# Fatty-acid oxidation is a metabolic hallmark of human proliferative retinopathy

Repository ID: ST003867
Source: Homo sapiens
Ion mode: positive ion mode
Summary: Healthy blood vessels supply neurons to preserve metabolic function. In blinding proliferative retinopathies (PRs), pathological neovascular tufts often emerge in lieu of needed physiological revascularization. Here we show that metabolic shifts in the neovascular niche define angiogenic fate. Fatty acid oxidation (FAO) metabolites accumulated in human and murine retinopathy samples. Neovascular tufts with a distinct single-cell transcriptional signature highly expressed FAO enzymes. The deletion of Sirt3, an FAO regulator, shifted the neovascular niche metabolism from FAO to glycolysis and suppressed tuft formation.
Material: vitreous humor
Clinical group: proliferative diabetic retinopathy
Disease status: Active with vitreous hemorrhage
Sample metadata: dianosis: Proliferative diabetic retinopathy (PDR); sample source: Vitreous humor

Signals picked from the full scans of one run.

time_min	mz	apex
7.73	165.988	4.6e5
7.73	100.076	3.8e5
7.73	167.074	1.8e5
7.73	333.910	1.7e5
7.73	88.039	2.7e5
7.74	524.371	2.2e5
7.75	116.107	4.9e5
7.75	130.086	2.3e5
7.76	88.112	2.1e5
7.77	560.311	1.7e5
7.77	140.071	1.7e5
7.77	272.186	1.6e5
7.77	280.154	1.6e5
7.78	266.139	7.0e5
7.80	115.087	3.3e5
7.80	188.068	6.8e5
7.80	304.102	2.2e5
7.80	150.077	1.8e5
7.81	242.925	2.5e5
7.81	100.112	1.4e5
7.82	172.094	8.3e5
7.82	149.993	5.9e5
7.83	164.128	4.5e5
7.83	301.942	3.8e5
7.83	317.916	2.6e5
7.83	123.055	2.0e5
7.83	255.098	1.6e5
7.83	137.069	1.4e5
7.83	288.123	1.3e5
7.83	249.928	1.2e5
7.84	217.107	7.2e5
7.84	285.968	3.5e5
7.84	360.958	3.3e5
7.84	332.243	2.1e5
7.84	104.107	2.0e5
7.84	292.970	1.4e5
7.85	344.984	9.3e5
7.85	534.296	7.4e5
7.85	276.997	3.2e5
7.86	149.993	1.6e6
7.86	329.010	1.2e6
7.86	496.340	1.0e6
7.86	518.322	3.9e5
7.86	261.023	3.4e5
7.86	388.026	2.6e5
7.86	619.057	1.3e5
7.86	86.060	1.2e5
7.87	372.052	5.3e5
7.87	330.191	2.0e5
7.87	646.125	1.3e5
7.87	662.099	1.3e5
7.87	440.040	1.2e5
7.87	551.069	1.2e5
7.87	508.027	1.1e5
7.87	120.102	1.6e6
7.87	313.036	8.0e5
7.87	356.078	6.3e5
7.87	100.076	5.4e5
7.87	245.049	4.6e5
7.87	424.066	1.3e5
7.87	535.095	1.2e5
7.89	318.191	7.1e5
7.89	304.212	5.2e5
7.89	184.090	1.9e5
7.89	229.080	1.3e5
7.90	146.118	7.3e5
7.90	245.054	4.0e5
7.91	84.911	6.6e5
7.91	269.994	2.9e5
7.91	142.123	1.8e5
7.92	164.921	1.1e5
7.93	86.909	2.4e5
7.93	166.123	1.3e5
7.94	242.926	3.1e5
7.94	180.904	1.5e5
7.94	172.133	1.4e5
7.94	226.951	4.0e5
7.94	134.081	3.1e5
7.94	102.091	2.3e5
7.95	132.066	1.4e6
7.95	90.977	1.6e5
7.96	100.076	1.6e6
7.96	110.060	9.2e5
7.96	176.029	1.4e5
7.97	120.003	1.8e5
7.97	142.948	1.3e5
7.97	76.039	1.3e5
7.99	164.930	1.9e5
7.99	316.176	1.4e5
8.00	90.091	9.5e5
8.00	116.107	7.6e5
8.00	158.964	1.6e5
8.01	141.000	8.7e5
8.01	217.107	7.2e5
8.01	118.065	7.0e5
8.01	130.050	6.5e5
8.01	138.055	3.1e5
8.01	208.973	2.9e5
8.01	133.061	1.3e6
8.01	244.154	1.2e6
8.01	177.025	6.6e5
8.01	192.999	4.6e5
8.01	131.118	4.1e5
8.01	155.081	2.6e5
8.01	74.097	2.0e5
8.02	144.982	9.8e5
8.02	184.037	4.7e5
8.02	185.032	3.2e5
8.02	152.031	2.6e5
8.02	87.055	2.4e5
8.02	327.015	1.3e5
8.02	122.096	1.2e5
8.02	250.178	1.2e5
8.03	168.063	1.4e6
8.03	513.127	5.8e5
8.03	345.076	3.3e5
8.03	529.101	2.9e5
8.03	427.079	2.0e5
8.03	361.050	1.7e5
8.04	114.091	1.6e6
8.04	101.071	5.3e5
8.04	681.178	2.2e5
8.04	697.152	1.3e5
8.05	131.118	1.5e6
8.05	375.065	1.2e6
8.05	222.988	8.6e5
8.05	155.043	4.0e5
8.05	169.054	3.3e5
8.05	391.039	3.1e5
8.06	217.089	1.1e5
8.07	543.116	1.6e6
8.07	200.128	3.8e5
8.07	310.999	2.7e5
8.07	163.075	1.9e5
8.07	514.087	1.6e5
8.08	168.006	8.0e5
8.08	170.055	7.0e5
8.08	134.117	4.4e5
8.08	337.109	4.2e5
8.08	124.037	3.7e5
8.08	195.123	2.1e5
8.08	241.116	1.9e5
8.08	727.141	1.9e5
8.08	169.308	1.8e5
8.08	689.176	1.5e5
8.08	168.810	1.2e5
8.08	230.980	1.1e5
8.08	146.214	1.1e5
8.08	148.073	1.2e6
8.08	171.076	1.2e6
8.08	131.047	5.8e5
8.08	102.055	3.7e5
8.08	559.090	3.6e5
8.08	147.279	3.2e5
8.08	146.875	2.0e5
8.08	166.086	1.8e5
8.08	712.170	1.8e5
8.08	186.029	1.7e5
8.08	315.127	1.7e5
8.08	224.986	1.5e5
8.08	619.155	1.3e5
8.08	138.091	1.2e5
8.08	219.134	1.1e5
8.08	445.120	1.1e5
8.09	231.145	5.2e5
8.09	129.066	4.0e5
8.09	304.175	3.7e5
8.09	703.180	1.3e5
8.09	529.147	1.2e5
8.10	256.118	4.1e5
8.10	479.050	3.0e5
8.10	331.092	2.0e5
8.11	695.194	1.4e6
8.11	152.028	1.8e5
8.11	113.060	1.7e5
8.11	147.070	1.6e5
8.11	376.068	1.6e5
8.11	173.081	1.5e5
8.11	171.138	1.5e5
8.11	521.126	1.4e5
8.11	545.114	1.3e5
8.11	169.050	1.1e5
8.12	360.095	3.9e5
8.12	193.058	3.7e5
8.12	226.050	1.2e5
8.12	707.149	1.2e5
8.13	83.060	6.8e5
8.13	711.167	5.8e5
8.13	76.076	5.6e5
8.14	203.114	4.8e5
8.14	218.125	2.9e5
8.14	611.168	2.1e5
8.14	344.228	1.2e5
8.14	214.084	1.2e5
8.14	535.129	1.2e5
8.14	128.071	1.6e5
8.15	173.081	1.9e5
8.16	171.149	1.8e6
8.16	427.079	1.4e5
8.17	160.034	8.9e5
